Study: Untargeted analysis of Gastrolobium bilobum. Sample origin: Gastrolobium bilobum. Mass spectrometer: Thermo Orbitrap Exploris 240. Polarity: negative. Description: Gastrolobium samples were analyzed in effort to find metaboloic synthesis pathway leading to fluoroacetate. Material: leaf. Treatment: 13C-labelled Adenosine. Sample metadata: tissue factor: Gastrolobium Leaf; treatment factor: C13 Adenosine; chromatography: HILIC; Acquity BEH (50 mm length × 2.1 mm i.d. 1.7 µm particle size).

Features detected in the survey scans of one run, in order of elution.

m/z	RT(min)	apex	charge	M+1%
288.927	1.36	5.1e4	-	-
482.789	1.36	4.7e4	-	-
93.008	1.36	4.6e5	-	-
248.080	1.36	3.0e5	2	29
341.085	1.36	2.9e5	-	-
271.921	1.36	9.6e4	-	-
265.851	1.36	9.4e4	-	-
497.167	1.36	6.7e4	-	-
219.846	1.36	6.3e4	-	-
338.967	1.36	5.4e4	-	-
239.042	1.36	5.2e4	-	-
199.887	1.36	1.2e5	-	-
153.900	1.36	7.8e4	-	-
126.881	1.36	6.9e4	-	-
317.830	1.36	5.4e4	-	-
215.869	1.36	5.0e4	-	-
323.900	1.36	4.8e4	-	-
89.015	1.37	5.6e4	-	-
357.880	1.37	4.9e4	-	-
262.976	1.37	4.5e4	-	-
239.901	1.37	2.6e5	1	10
249.929	1.37	1.0e5	-	-
227.055	1.37	8.0e4	-	-
241.072	1.37	7.5e4	-	-
378.870	1.37	6.1e4	-	-
128.878	1.37	5.6e4	-	-
279.036	1.37	4.3e5	1	13
212.881	1.37	2.2e5	-	-
349.867	1.37	1.5e5	1	23
222.910	1.37	1.4e5	-	-
267.035	1.37	1.4e5	-	-
90.019	1.37	1.1e5	-	-
261.025	1.37	8.5e4	-	-
186.934	1.37	8.1e4	-	-
266.919	1.37	7.3e4	-	-
274.950	1.37	6.6e4	-	-
176.905	1.37	5.2e4	-	-
283.009	1.37	4.7e4	-	-
232.939	1.37	3.2e5	-	-
465.153	1.37	6.0e4	-	-
475.182	1.38	3.9e5	1	27
271.005	1.38	2.2e5	-	-
221.036	1.38	1.1e5	-	-
344.979	1.38	8.5e4	-	-
277.937	1.38	6.5e4	-	-
89.015	1.38	5.5e4	-	-
88.012	1.38	1.5e5	-	-
229.874	1.38	8.3e4	-	-
215.937	1.38	6.7e4	-	-
441.198	1.38	5.8e4	-	-
227.937	1.38	5.5e4	-	-
371.000	1.38	5.5e4	-	-
258.962	1.38	5.4e4	-	-
188.933	1.38	1.5e5	-	-
281.950	1.38	1.5e5	-	-
194.017	1.38	8.3e4	-	-
227.894	1.38	5.7e4	-	-
277.877	1.38	5.1e4	-	-
285.909	1.38	1.9e5	-	-
140.010	1.38	1.9e5	-	-
129.936	1.38	1.7e5	-	-
97.004	1.38	1.7e5	-	-
353.037	1.38	1.2e5	-	-
415.006	1.38	6.9e4	-	-
248.063	1.38	6.4e4	-	-
159.894	1.38	5.2e4	-	-
257.913	1.38	5.0e4	-	-
147.947	1.38	4.6e4	-	-
225.024	1.39	4.9e5	-	-
256.962	1.39	3.8e5	-	-
114.031	1.39	3.8e5	-	-
173.926	1.39	3.6e5	-	-
158.034	1.39	3.3e5	-	-
337.063	1.39	1.6e5	-	-
473.125	1.39	1.5e5	-	-
275.880	1.39	1.1e5	-	-
221.029	1.39	6.8e4	-	-
210.041	1.39	4.8e4	-	-
235.926	1.39	5.3e5	-	-
321.026	1.39	2.0e5	-	-
321.904	1.39	8.0e4	-	-
297.965	1.39	7.0e4	-	-
529.044	1.39	4.7e4	-	-
271.030	1.39	5.6e5	-	-
225.897	1.39	1.4e5	-	-
102.949	1.39	1.3e5	-	-
331.933	1.39	8.2e4	-	-
495.107	1.39	6.5e4	-	-
174.926	1.39	4.7e4	-	-
116.929	1.39	1.9e5	-	-
248.080	1.40	2.1e5	-	-
240.998	1.40	1.3e5	-	-
187.889	1.40	5.0e4	-	-
195.010	1.40	5.4e5	-	-
302.967	1.40	2.7e5	-	-
351.057	1.40	2.0e5	-	-
353.055	1.40	8.2e4	-	-
227.059	1.40	7.6e4	-	-
145.942	1.40	7.5e4	-	-
324.949	1.40	6.4e4	-	-
